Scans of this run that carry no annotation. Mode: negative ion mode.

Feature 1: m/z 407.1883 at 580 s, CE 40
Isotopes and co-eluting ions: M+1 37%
183.0116 23
300.9922 2
339.2001 100
361.2769 2

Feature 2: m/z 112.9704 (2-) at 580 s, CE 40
61.1824 6
62.4434 12
63.3925 5
67.0124 5
82.3820 5
111.3087 5
161.9894 5
213.8217 100

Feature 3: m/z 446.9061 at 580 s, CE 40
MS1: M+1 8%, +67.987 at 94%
116.0707 27
118.9661 2
146.9602 51
174.9554 100
225.0086 4
242.9433 43
270.7384 2
279.2328 10
300.9850 11
310.9362 8
378.3012 25
379.3071 4

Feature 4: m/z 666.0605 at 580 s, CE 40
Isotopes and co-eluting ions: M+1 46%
109.8620 13
141.8705 13
181.9901 12
184.0417 24
300.9985 62
343.8456 13
517.7986 12
666.0591 100

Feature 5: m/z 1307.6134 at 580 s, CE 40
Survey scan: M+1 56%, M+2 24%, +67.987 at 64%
112.9840 100
300.9765 75
301.0142 67
344.0486 33
385.3077 41
400.0244 37
512.1766 34

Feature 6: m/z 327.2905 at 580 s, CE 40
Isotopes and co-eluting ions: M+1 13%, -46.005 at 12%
102.9485 5
146.9396 7
190.9301 3
211.1350 2
213.7906 2
266.9891 3
278.9928 3
281.2885 4
283.2682 3
286.9954 2
301.0017 9
306.9868 4
327.2910 100

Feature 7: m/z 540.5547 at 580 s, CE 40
78.9578 11
152.9962 3
168.0438 4
224.0685 8
255.2035 3
255.2328 99
300.9825 12
480.3093 100

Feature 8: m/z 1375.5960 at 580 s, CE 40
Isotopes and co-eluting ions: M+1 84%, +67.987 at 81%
112.9845 21
145.8738 15
146.9561 16
197.7673 15
300.9805 100
374.2683 21
598.4630 15
709.9781 41
1092.3947 17

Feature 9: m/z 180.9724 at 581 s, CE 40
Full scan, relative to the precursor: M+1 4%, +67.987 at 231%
59.0126 3
71.0128 3
89.0233 3
101.0234 3
112.9846 100
149.0090 2
166.0264 2

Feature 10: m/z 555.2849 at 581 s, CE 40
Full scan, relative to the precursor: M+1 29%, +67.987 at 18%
63.9157 3
71.0132 4
79.9568 6
80.9640 27
94.9806 6
164.9866 7
176.1739 4
225.0105 12
255.2357 5
300.9962 22
342.9429 4
461.9110 4
502.6021 4
527.7489 4
555.2853 100

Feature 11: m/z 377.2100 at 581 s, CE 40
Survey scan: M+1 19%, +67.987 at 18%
99.9256 4
104.9528 20
110.9761 3
112.9854 3
116.9284 4
122.0080 3
152.9949 13
215.1532 31
240.9327 5
241.2174 100
300.9786 6
301.0142 4
337.0065 3

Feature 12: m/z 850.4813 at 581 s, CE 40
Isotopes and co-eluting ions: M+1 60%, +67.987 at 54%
188.2362 8
202.0286 9
214.7605 100
214.7860 14
238.7710 8
300.9699 17
301.0056 20
368.3561 9
496.1941 13

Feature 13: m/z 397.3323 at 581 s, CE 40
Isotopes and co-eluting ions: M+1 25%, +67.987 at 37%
59.0131 12
71.0134 11
89.0238 9
90.9331 8
96.9601 11
101.0241 8
125.0254 4
146.9238 9
192.9311 9
209.1926 6
214.7777 15
221.7542 8
300.9871 8
339.2019 10
376.9962 6
397.3326 100

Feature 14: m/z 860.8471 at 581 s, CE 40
78.9579 100
84.0758 7
96.9695 23
116.1165 8
151.8425 7
152.9950 36
164.8004 7
223.0052 8
241.0126 35
242.0177 8
279.2328 44
280.2403 28
281.2479 45
282.2559 31
300.9899 64
709.7502 12

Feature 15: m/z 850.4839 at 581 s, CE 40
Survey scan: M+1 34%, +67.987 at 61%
78.9583 9
91.1033 8
110.0418 9
214.1859 100
214.2120 38
300.9676 16
301.0100 22

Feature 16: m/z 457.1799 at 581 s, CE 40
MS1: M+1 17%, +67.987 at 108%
83.0495 6
109.0662 17
112.9844 88
166.1350 6
167.0359 8
200.7935 5
253.2174 92
300.9808 43
303.2718 8
321.2050 100
421.3168 22

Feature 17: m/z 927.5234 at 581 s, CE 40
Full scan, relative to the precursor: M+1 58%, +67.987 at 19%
89.9786 26
161.1781 26
236.1437 30
269.9092 25
276.1592 24
290.0582 25
300.9639 45
300.9998 100
305.8781 29
859.5517 49

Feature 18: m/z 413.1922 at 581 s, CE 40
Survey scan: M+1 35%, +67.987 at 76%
63.0080 17
73.0521 16
75.0339 17
77.9613 19
78.0992 16
112.9860 58
221.7504 32
221.8122 20
277.2165 85
300.9866 40
345.2045 100
393.0071 25

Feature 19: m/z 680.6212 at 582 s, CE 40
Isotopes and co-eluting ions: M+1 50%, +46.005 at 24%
91.0165 5
213.9837 30
214.0098 61
253.2204 10
286.9731 6
301.0032 20
337.3483 27
383.3594 22
426.4022 7
469.3879 6
486.3086 6
680.6215 100

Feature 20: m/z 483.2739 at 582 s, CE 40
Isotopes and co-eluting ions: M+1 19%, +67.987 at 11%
78.9587 12
80.9626 3
133.8832 3
152.9954 24
225.0755 3
227.0350 5
255.2332 100
256.2370 17
257.2427 11
258.2455 10
279.2336 14
300.9668 7
301.0092 13
341.7906 3
415.2292 7
483.2805 56

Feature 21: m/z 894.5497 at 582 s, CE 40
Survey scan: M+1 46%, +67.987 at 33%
88.9102 27
112.9856 52
168.8751 27
300.9668 47
301.0090 100
371.0429 29

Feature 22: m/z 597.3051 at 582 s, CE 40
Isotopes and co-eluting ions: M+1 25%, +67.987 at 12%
78.9579 34
152.9949 56
214.9215 34
214.9482 22
223.0024 7
241.0146 18
281.2488 50
300.9773 9
315.0523 5
324.9655 6
597.3060 100

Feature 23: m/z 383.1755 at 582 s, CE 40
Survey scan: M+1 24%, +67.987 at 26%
90.9712 3
110.9747 20
118.9665 8
146.9616 4
150.9543 3
160.9757 14
178.9487 3
178.9649 12
238.9983 2
253.2203 6
300.9992 12
302.9880 3
333.1459 3
342.9980 2
351.1553 3
353.1660 13
355.1854 5
383.1757 100

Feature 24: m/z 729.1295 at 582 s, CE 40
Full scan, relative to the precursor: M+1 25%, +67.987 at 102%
78.9582 30
112.9855 21
124.0451 19
183.2041 17
269.2519 19
300.9630 34
301.0052 100
450.6591 22
534.4328 19
710.5601 37

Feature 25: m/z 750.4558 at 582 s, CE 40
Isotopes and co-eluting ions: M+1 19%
200.2471 30
221.7546 46
250.2948 25
300.9897 100

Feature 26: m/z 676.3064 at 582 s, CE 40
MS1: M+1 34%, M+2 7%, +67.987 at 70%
102.9729 8
112.9848 100
180.9741 16
198.7923 7
266.2138 8
300.9973 62
463.2785 8

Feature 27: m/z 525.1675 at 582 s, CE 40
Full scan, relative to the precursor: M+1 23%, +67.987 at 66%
102.0275 3
109.0658 5
112.9846 100
180.9751 10
248.9636 6
253.2175 42
300.9900 38
321.2046 61
389.1974 11
402.9935 4
405.7320 5
457.3391 4

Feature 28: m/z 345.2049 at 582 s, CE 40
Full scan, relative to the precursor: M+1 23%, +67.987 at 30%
264.9920 5
277.1675 3
277.2176 100
285.0001 3
291.8066 2
300.9894 14
305.0031 2
324.9962 4
345.2052 66

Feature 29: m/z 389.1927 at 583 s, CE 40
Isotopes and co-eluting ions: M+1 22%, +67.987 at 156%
64.0675 4
112.9845 61
137.0172 6
185.0402 6
187.8734 5
253.2173 97
294.9400 6
300.9743 21
321.2053 100

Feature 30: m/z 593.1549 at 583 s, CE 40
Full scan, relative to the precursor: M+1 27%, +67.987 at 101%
112.9846 100
152.9956 9
180.9738 20
217.1495 15
217.1757 26
228.9827 5
248.9637 14
251.0998 5
253.2163 40
300.9917 14
315.0503 10
321.2050 43
347.9273 5
389.1977 15
457.1820 11
462.1225 5

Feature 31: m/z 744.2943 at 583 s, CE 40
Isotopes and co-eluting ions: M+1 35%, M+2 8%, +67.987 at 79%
78.9582 22
112.9847 71
216.0448 50
216.0711 96
255.2346 29
281.2471 100
300.9961 49
525.7897 16
632.9811 17
638.8256 14

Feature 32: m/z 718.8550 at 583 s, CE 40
78.9583 43
152.9975 37
256.2380 37
273.0084 25
279.2349 33
300.9701 100
301.0143 90
337.3242 23
525.0741 26
596.9258 22
710.6987 46

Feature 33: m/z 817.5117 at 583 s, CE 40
64.9951 13
80.9644 30
152.9866 13
182.1769 13
247.8925 15
300.9591 19
301.0007 100
320.1884 14
338.3662 17
710.6237 19
710.7438 22

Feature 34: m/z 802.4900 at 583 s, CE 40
78.9585 50
99.9095 46
156.1600 52
279.2357 100
300.9700 87
301.0031 92
773.2242 48
781.4101 58

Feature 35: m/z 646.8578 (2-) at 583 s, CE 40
90.8972 36
105.5038 33
118.3151 38
121.1680 38
152.9942 100
221.7350 87
221.7560 46
245.8484 43
252.0157 39
280.1393 35
300.9738 52
301.0141 73
420.2114 37
540.9675 50

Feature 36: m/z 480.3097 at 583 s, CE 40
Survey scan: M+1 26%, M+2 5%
78.9579 12
168.0426 3
224.0691 8
255.2331 100
300.9790 2
480.3098 49

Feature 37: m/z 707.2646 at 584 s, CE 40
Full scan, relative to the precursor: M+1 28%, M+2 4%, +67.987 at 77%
78.9584 16
93.1007 13
255.2355 13
300.9887 100
535.2600 13
537.0051 13
571.2998 38

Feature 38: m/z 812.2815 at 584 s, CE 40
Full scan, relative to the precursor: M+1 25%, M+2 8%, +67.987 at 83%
95.8679 12
112.9850 24
300.9943 100
309.0723 12
356.8114 15
398.3102 12
605.3314 17
710.2183 30

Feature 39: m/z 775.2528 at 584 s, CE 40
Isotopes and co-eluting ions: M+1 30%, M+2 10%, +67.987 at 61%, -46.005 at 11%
78.9581 17
84.0129 11
105.0824 15
152.9959 17
219.0450 12
255.2356 17
301.0009 100
570.8395 16
710.3278 31

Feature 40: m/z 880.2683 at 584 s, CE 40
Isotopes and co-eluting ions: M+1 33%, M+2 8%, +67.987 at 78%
139.9393 24
290.7962 23
300.9696 100
301.0137 82
525.9649 26
710.2541 46

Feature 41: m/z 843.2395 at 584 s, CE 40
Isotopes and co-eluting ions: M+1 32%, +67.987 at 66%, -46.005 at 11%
59.0130 21
80.9220 10
82.1144 10
90.9533 10
215.0809 100
215.1071 35
243.8603 14
281.8609 13
300.9861 37
409.9910 11
671.7505 12

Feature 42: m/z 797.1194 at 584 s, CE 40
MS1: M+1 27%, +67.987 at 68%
115.9127 24
201.0286 27
300.9972 100
301.2202 32
620.5348 29
662.4512 29

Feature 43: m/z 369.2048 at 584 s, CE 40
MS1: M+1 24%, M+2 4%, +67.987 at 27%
164.9260 4
301.0006 5
301.2172 100
369.2044 62

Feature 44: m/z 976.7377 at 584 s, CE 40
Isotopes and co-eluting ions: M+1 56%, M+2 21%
78.8998 4
78.9586 19
95.8904 5
119.0224 5
176.9493 5
222.0401 5
255.2322 32
279.2330 100
283.9959 5
300.9869 49
349.3300 5
406.7477 5
440.8856 5
710.5634 10
710.6893 10
976.7393 81

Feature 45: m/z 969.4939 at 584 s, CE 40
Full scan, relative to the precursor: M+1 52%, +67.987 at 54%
180.0025 11
180.1069 12
277.8671 11
300.9970 100
306.9416 11
310.6659 12
434.6938 14
710.3446 20
710.4725 14
725.8289 12
833.5300 15

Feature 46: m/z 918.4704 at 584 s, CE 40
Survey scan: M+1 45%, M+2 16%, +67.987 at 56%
144.0177 6
214.0688 100
300.9701 12
301.0069 12
372.2744 7
714.5137 11
871.6537 6

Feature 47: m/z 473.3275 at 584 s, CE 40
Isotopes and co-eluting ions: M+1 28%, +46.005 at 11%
109.0299 4
191.9166 5
197.7919 5
253.2978 5
257.9449 4
301.0014 17
411.3283 29
417.3558 4
429.3375 53
473.3319 100

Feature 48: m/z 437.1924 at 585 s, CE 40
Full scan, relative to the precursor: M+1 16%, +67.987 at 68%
64.9235 4
93.0384 5
100.0698 5
112.9847 23
164.9277 11
174.9559 7
232.9140 5
300.9832 24
301.2176 100
369.2047 100
389.4179 6
416.7831 6

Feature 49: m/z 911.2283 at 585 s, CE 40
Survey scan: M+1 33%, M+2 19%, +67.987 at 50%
71.0986 6
213.8255 20
213.8510 100
256.1533 7
294.2940 7
301.0017 31
347.7994 8
382.4099 7
472.9445 7
521.4883 7

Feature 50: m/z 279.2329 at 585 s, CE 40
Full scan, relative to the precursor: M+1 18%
190.9944 1
238.9976 1
259.0047 1
279.2330 100

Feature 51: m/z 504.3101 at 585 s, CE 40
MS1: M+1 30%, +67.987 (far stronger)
56.0340 2
78.9580 15
152.9964 3
168.0440 3
224.0721 6
242.0831 2
279.2331 100
300.9805 12
307.2697 8
504.3107 53

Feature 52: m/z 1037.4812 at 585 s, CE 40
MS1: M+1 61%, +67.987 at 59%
116.0615 21
157.1444 24
165.9833 24
300.9973 100

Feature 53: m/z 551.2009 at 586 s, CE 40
60.9118 2
78.9580 11
112.9853 4
152.9951 35
172.2097 2
178.0984 2
255.2331 94
258.1906 2
263.8597 3
279.2329 36
300.9749 16
301.0172 6
415.2277 20
483.2122 7
483.2750 100
526.7587 2

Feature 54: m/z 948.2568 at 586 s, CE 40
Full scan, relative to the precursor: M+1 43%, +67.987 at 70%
300.9709 100
301.0142 76
709.8352 49
904.9220 28

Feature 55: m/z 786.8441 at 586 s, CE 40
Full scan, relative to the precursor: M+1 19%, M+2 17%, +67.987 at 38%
78.0217 25
221.7581 33
300.9378 29
300.9917 100
301.0540 29
451.7415 28

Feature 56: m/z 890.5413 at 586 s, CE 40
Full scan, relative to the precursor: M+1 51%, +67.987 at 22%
119.9859 8
147.9675 6
213.8488 100
213.8734 10
273.0125 6
300.9760 22
301.0172 12
427.2501 10
612.0046 6

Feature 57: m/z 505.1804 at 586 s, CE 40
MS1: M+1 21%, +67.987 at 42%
70.0621 5
78.9583 12
112.9855 22
152.9955 7
164.9279 15
174.9568 6
232.9173 6
279.2365 21
280.2366 39
300.9999 31
301.2175 100
369.2044 97

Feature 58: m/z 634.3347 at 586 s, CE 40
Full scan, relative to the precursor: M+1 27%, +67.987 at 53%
71.9903 8
112.9856 23
214.7826 100
214.8078 17
300.9780 20
301.0137 18
469.9004 9

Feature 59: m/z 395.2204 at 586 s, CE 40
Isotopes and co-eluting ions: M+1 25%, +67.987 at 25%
59.0132 12
102.9490 14
124.8468 4
146.9378 20
190.9308 18
230.1526 4
264.3336 5
283.2432 41
300.9704 14
301.0120 11
327.2331 100
349.3140 6
395.2210 83

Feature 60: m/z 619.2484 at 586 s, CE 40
100.9101 26
112.9848 37
152.9964 54
255.2359 100
279.2368 53
288.2191 33
300.9881 79
415.2275 48
483.2810 82
498.7098 32

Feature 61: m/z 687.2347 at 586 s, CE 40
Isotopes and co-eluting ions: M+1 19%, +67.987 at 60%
83.9609 13
112.9856 27
130.0877 13
152.9959 23
157.1776 14
180.9733 13
255.2366 37
279.2373 26
281.2515 20
300.9637 37
301.0068 100
473.4580 15
483.2827 32

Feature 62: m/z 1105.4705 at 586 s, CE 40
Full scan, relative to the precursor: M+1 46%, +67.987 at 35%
77.0223 16
221.7549 32
300.9293 23
300.9906 100
301.0463 17

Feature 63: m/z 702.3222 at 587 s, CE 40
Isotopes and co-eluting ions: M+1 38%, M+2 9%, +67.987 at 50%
112.9852 20
215.0364 100
280.0088 8
300.9817 32
389.7594 8
407.2659 10
428.1394 10
560.3251 10
591.7475 9

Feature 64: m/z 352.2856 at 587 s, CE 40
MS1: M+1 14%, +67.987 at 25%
75.0140 3
75.0188 3
79.8812 3
88.0393 100
148.9575 5
201.0202 3
233.0708 3
300.9908 31
352.2860 90

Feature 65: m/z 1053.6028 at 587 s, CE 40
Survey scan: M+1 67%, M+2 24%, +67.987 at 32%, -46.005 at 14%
105.8719 21
300.9763 100
301.0180 28
342.0156 22
389.1072 19
577.2034 22
638.2159 20
710.1393 44

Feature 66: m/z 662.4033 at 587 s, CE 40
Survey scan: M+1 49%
56.9335 12
78.1120 13
78.9585 25
112.9853 16
125.1244 13
146.1095 14
152.9968 39
185.8283 14
227.9446 15
243.8924 15
274.6967 12
279.2334 94
300.9883 100
321.1562 13
630.3855 43
662.4113 49

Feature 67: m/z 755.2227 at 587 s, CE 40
78.9581 91
79.9810 12
112.9855 14
139.9646 18
152.9949 100
159.0929 14
171.1030 32
277.2186 63
279.2337 74
280.2383 18
295.2321 48
301.0000 78
450.3210 16
483.2847 17
527.5500 14
710.5343 30

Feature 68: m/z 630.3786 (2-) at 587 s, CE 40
94.0286 3
132.1501 3
152.7525 4
152.9949 31
171.1005 4
186.0706 3
221.7240 7
221.7455 9
279.2332 89
300.9809 12
518.2026 4
572.3025 4
630.3781 100

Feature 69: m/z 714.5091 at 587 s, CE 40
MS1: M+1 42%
78.9579 33
96.9690 2
152.9951 36
213.7621 35
255.2332 100
255.2645 3
279.2309 4
300.9951 10
714.5105 63

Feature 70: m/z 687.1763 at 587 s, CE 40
74.0297 10
80.8979 10
112.9855 19
152.9962 15
213.0467 9
214.1953 50
214.2214 100
255.2358 27
279.2364 33
300.9854 38
305.1936 9
415.8257 11
483.2778 33
542.6633 10

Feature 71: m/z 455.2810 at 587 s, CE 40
107.0499 14
109.0647 69
112.9845 63
114.9900 17
123.0452 14
135.0458 19
152.0486 17
179.0339 33
180.9744 12
181.0526 18
182.9787 8
207.0322 16
214.0430 100
248.9629 17
250.9684 20
300.9872 28
301.2590 20
411.3330 19

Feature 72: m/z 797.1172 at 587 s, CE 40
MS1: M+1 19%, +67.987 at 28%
65.0479 10
71.0131 12
72.9649 10
108.1468 11
300.9800 100
301.0213 23
352.1803 11
711.5446 22

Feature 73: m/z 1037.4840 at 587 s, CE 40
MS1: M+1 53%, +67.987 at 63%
221.7577 34
275.8716 24
300.9370 25
300.9947 100
301.0515 20
767.6045 23

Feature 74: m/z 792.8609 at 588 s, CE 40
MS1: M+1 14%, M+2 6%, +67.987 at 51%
59.3774 13
62.5125 11
62.5177 11
62.8649 13
73.1434 12
79.1206 13
114.6551 12
184.9733 11
214.5515 38
214.5735 100
214.5954 63
214.6227 15
214.6824 16
300.9654 27
301.0108 51

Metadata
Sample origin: Triticum aestivum
Instrument: Thermo Q Exactive HF-X Orbitrap
Study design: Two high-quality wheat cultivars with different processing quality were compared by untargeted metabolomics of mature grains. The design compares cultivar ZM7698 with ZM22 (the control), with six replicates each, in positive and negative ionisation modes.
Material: grain
Method: negative polarity, C18
Strain: Zhoumai 22
Extract: 80% methanol
Run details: sample source: wheat grains
Data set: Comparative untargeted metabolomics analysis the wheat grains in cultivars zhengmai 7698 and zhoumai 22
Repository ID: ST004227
